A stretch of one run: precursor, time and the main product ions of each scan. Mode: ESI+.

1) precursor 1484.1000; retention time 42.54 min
#m/z, intensidade %
1425.1334, 18
794.6445, 20
792.7032, 12
780.6628, 12
768.6283, 100
766.7020, 64
742.6878, 48
730.7360, 11
718.6429, 82
716.6112, 53

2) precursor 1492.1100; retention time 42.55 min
#m/z, intensidade %
1433.1345, 8
943.8373, 7
774.6780, 13
772.6788, 8
760.6342, 100
758.5879, 45
748.6111, 8
746.6396, 18
734.6022, 46
732.6130, 97

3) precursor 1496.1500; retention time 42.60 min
#m/z, intensidade %
1437.1777, 11
776.6490, 9
775.6609, 13
762.6416, 60
761.6240, 100
760.6372, 54
749.6791, 16
736.6158, 53
735.6233, 94
734.6302, 52

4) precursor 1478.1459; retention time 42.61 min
#m/z, intensidade %
1419.2289, 7
943.7235, 10
774.6991, 14
760.6324, 73
748.6600, 5
744.6432, 35
735.6500, 4
734.6437, 23
732.7435, 11
718.6338, 100

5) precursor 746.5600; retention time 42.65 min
#m/z, intensidade %
703.5114, 79
623.6097, 6
605.5294, 15
481.2867, 4
386.2305, 6
186.0266, 4
185.0079, 11
184.0255, 100

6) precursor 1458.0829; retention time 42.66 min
#m/z, intensidade %
925.7366, 11
768.5967, 59
766.5798, 20
742.7675, 60
736.7112, 17
730.7642, 11
722.4684, 12
716.6090, 100
692.7164, 49
690.6105, 31

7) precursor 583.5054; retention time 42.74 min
#m/z, intensidade %
565.5552, 32
527.3928, 33
509.5705, 7
491.4939, 16
285.1942, 14
279.2444, 100
277.2213, 7
269.2023, 21
267.2134, 7
203.1521, 9

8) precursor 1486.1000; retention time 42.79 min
#m/z, intensidade %
1363.1943, 13
951.7603, 19
901.6758, 13
770.9263, 17
768.7396, 100
744.7434, 71
742.5532, 19
718.6011, 67
716.8400, 26
535.5312, 12

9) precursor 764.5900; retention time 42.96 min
#m/z, intensidade %
187.0804, 9
186.0769, 44
185.0762, 42
184.0726, 100
124.9994, 5

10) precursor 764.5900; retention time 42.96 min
#m/z, intensidade %
705.5438, 7
623.5500, 8
186.9973, 13
186.0049, 50
185.0129, 47
184.0207, 100

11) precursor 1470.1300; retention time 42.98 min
#m/z, intensidade %
1411.0933, 8
919.7351, 4
918.6671, 5
750.6383, 7
749.6141, 16
748.6182, 8
736.5847, 65
735.6036, 100
734.5784, 57

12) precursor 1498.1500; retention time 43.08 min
#m/z, intensidade %
764.6105, 29
763.6322, 78
762.6566, 92
761.6299, 71
760.6089, 24
738.6196, 21
737.6032, 64
736.6226, 100
735.6014, 63
734.6869, 25

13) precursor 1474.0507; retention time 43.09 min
#m/z, intensidade %
782.7125, 21
770.6473, 41
768.7072, 100
760.6419, 77
758.8467, 26
744.7708, 29
738.7194, 33
714.9277, 31
706.6897, 65
704.6481, 50

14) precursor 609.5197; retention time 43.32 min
#m/z, intensidade %
591.5592, 39
553.4384, 20
535.5239, 7
517.5779, 8
355.0633, 35
311.2498, 8
305.2592, 29
285.2244, 10
279.2551, 100
269.2509, 8

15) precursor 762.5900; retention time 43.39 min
#m/z, intensidade %
186.0520, 10
185.0175, 30
184.0452, 100

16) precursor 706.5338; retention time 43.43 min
#m/z, intensidade %
266.2534, 18
184.9550, 8
184.0319, 100

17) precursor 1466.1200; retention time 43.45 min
#m/z, intensidade %
944.7561, 18
943.7489, 18
774.6414, 11
761.6224, 35
760.6479, 100
734.6298, 18
732.6072, 24
720.6699, 11
706.5841, 87
705.6331, 22

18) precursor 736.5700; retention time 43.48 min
#m/z, intensidade %
186.0378, 13
185.0243, 32
184.0355, 100

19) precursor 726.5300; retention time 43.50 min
#m/z, intensidade %
708.5842, 36
585.5693, 44
390.3068, 20
366.2834, 56
365.2807, 100
364.2824, 70
363.3067, 23
362.2877, 31
361.2840, 16
337.2838, 5

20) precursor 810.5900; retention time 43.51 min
#m/z, intensidade %
751.5394, 27
750.5511, 50
749.6259, 5
627.5683, 5
626.5237, 8
625.6305, 4
184.9780, 4
183.9946, 100

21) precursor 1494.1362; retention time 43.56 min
#m/z, intensidade %
1435.2811, 7
943.8037, 5
917.8103, 6
774.6611, 13
760.6547, 100
748.6232, 13
734.6408, 94

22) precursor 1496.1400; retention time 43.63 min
#m/z, intensidade %
1437.1902, 10
775.7054, 15
774.7404, 8
762.6277, 66
761.6479, 100
760.6335, 49
749.7130, 10
736.6272, 48
735.6613, 82
734.6215, 47

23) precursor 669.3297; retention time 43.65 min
#m/z, intensidade %
652.2617, 100
613.5118, 3
339.9874, 25
295.2456, 83
277.2765, 10

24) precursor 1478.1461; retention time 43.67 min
#m/z, intensidade %
943.6741, 8
774.6465, 15
762.6459, 5
761.6486, 8
760.6403, 77
744.6632, 23
734.6001, 11
732.6924, 11
718.5991, 100
717.5991, 8

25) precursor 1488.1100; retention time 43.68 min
#m/z, intensidade %
911.7911, 100
910.6450, 79
885.6683, 64
884.8035, 100
769.6522, 42
758.6611, 51
744.7515, 72
728.6033, 46
719.6548, 45
706.7130, 52

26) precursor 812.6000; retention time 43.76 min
#m/z, intensidade %
627.5814, 26
186.0010, 4
185.0009, 19
184.0174, 100

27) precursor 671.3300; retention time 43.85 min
#m/z, intensidade %
654.2447, 100
652.8507, 4
341.9852, 13
341.0817, 7
340.0143, 5
297.2755, 22
296.2441, 20
295.2584, 45
277.2655, 5

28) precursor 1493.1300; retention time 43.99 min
#m/z, intensidade %
1434.2787, 13
787.7249, 14
786.6753, 12
775.7426, 16
774.7543, 13
761.6450, 97
760.6644, 92
746.7225, 14
733.6346, 85
732.6267, 100

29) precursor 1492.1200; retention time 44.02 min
#m/z, intensidade %
943.6935, 10
786.6763, 15
774.6256, 15
761.5143, 9
760.6334, 100
758.6414, 10
746.6406, 14
734.6199, 10
732.6295, 100
706.5988, 13

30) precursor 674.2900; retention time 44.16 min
#m/z, intensidade %
657.3653, 8
656.6234, 21
655.9086, 6
390.2985, 4
364.2284, 100
336.1914, 3
311.2574, 21
298.3068, 3
297.2520, 4
296.2566, 4

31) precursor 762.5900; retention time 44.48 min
#m/z, intensidade %
385.2646, 5
378.2737, 13
186.0482, 11
185.0337, 27
184.0472, 100

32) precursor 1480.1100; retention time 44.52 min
#m/z, intensidade %
774.6859, 18
762.7618, 31
761.7068, 45
760.6954, 85
746.6913, 38
734.7462, 32
732.6154, 18
720.6243, 100
719.6360, 55
718.6196, 38

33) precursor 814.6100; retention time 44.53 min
#m/z, intensidade %
673.5137, 20
651.5315, 4
186.0770, 13
185.0763, 24
184.0726, 100
164.0076, 7
120.9656, 3

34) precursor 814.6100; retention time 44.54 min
#m/z, intensidade %
771.5468, 74
755.5874, 6
691.5820, 5
673.5781, 65
629.5991, 12
186.0264, 12
185.0080, 27
184.0347, 100

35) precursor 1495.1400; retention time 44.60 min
#m/z, intensidade %
1436.0531, 12
944.7064, 8
775.6245, 12
774.6519, 13
761.6332, 100
760.6453, 97
749.7120, 13
748.5640, 12
735.6151, 86
734.6183, 96

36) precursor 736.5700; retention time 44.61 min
#m/z, intensidade %
186.0770, 11
185.0762, 25
184.0726, 100

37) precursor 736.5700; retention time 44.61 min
#m/z, intensidade %
378.2888, 3
186.0313, 14
185.0323, 29
184.0387, 100

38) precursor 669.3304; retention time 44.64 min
#m/z, intensidade %
652.2550, 100
340.0132, 27
295.2738, 83
277.2610, 8

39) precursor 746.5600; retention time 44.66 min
#m/z, intensidade %
703.5109, 23
606.1727, 4
605.5682, 78
604.6080, 11
603.5913, 6
577.5423, 4
185.0166, 4
184.0325, 100

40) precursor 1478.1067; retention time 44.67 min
#m/z, intensidade %
1419.0569, 7
943.6951, 13
774.6027, 16
761.6390, 7
760.6152, 82
744.6035, 16
732.6329, 17
718.6208, 100
717.9603, 13
692.5244, 8

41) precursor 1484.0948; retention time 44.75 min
#m/z, intensidade %
1425.1661, 20
768.6813, 21
766.6830, 57
750.5675, 78
749.6124, 96
748.7573, 73
736.7772, 56
735.7102, 100
734.7615, 51
718.6998, 49

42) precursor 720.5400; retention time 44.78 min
#m/z, intensidade %
579.5672, 100
578.5930, 13
577.5975, 10
184.0328, 21

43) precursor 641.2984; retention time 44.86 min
#m/z, intensidade %
624.3135, 100
623.5870, 35
622.5788, 3
585.4578, 50
584.4036, 6
567.4337, 6
557.4139, 6
529.4755, 6
340.0100, 23
267.2287, 71

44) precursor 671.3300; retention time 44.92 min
#m/z, intensidade %
654.2020, 100
342.0503, 12
341.0124, 6
340.0544, 7
297.2841, 19
296.3239, 15
295.2658, 55

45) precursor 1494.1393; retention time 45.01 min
#m/z, intensidade %
1435.1721, 8
943.6599, 4
917.7542, 5
774.6385, 18
761.6274, 9
760.6183, 100
748.6288, 14
734.6080, 93
733.6014, 7
732.6105, 4

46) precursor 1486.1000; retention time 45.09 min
#m/z, intensidade %
796.9214, 27
794.6552, 51
782.5979, 86
780.6626, 68
770.8064, 75
768.7239, 95
720.7542, 24
718.6149, 100
692.7605, 23
690.6964, 30

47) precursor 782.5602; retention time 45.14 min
#m/z, intensidade %
724.3306, 3
723.5417, 100
641.5829, 5
599.5575, 18
184.0383, 92

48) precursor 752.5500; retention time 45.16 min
#m/z, intensidade %
734.5861, 31
611.5771, 100
394.3093, 24
393.3124, 43
392.3030, 36
391.3013, 13
390.2968, 59
365.2737, 23
364.2689, 17
363.2943, 18

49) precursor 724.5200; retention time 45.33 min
#m/z, intensidade %
706.5909, 15
364.3068, 100
361.3155, 31

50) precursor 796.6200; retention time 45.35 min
#m/z, intensidade %
737.5460, 7
655.5987, 14
184.9846, 11
184.0184, 100

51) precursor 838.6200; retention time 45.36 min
#m/z, intensidade %
653.5831, 32
186.0198, 5
184.9936, 19
184.0070, 100

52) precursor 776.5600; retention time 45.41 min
#m/z, intensidade %
758.5978, 19
635.6005, 9
418.3284, 19
416.4021, 8
413.3275, 6
390.2881, 100
387.3070, 36
364.2703, 13
185.0312, 6
184.0365, 26

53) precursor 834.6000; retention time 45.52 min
#m/z, intensidade %
775.5359, 20
774.5447, 17
651.5690, 4
649.5457, 5
184.0049, 100

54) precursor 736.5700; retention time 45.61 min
#m/z, intensidade %
186.0771, 12
185.0763, 24
184.0726, 100

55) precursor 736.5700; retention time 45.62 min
#m/z, intensidade %
378.2523, 4
186.0252, 14
185.0075, 31
184.0129, 100

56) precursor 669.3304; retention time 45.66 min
#m/z, intensidade %
652.2333, 100
613.4830, 6
339.9724, 28
295.2540, 88
277.3092, 9

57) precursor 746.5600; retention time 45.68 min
#m/z, intensidade %
703.5322, 6
606.2628, 3
605.5837, 100
604.6096, 13
603.5967, 9
184.0304, 49

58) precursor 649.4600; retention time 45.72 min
#m/z, intensidade %
593.4030, 23
592.4041, 4
537.3392, 100
536.3350, 46
535.3335, 5
481.2379, 5
480.2733, 5

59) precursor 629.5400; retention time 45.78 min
#m/z, intensidade %
345.2781, 4
343.2889, 49
342.2906, 100
341.2982, 73
271.1962, 3
270.1844, 5
269.1915, 4
204.1112, 3
203.1146, 4

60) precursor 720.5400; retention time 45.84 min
#m/z, intensidade %
579.5775, 100
578.5810, 14
577.5609, 9
280.2794, 6
184.9578, 6
184.0182, 64

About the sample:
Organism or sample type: Homo sapiens
Acquired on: LTQ Orbitrap Velos
Study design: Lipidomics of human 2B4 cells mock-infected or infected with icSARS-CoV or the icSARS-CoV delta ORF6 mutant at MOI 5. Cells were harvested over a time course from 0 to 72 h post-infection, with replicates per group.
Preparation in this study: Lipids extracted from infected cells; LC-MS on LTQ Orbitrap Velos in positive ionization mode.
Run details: material: cells; treatment: mock infection; strain: 2B4; time: 24 h post-infection; method: lipidomics, positive ionization, LTQ Orbitrap Velos; dose: MOI 5
Project: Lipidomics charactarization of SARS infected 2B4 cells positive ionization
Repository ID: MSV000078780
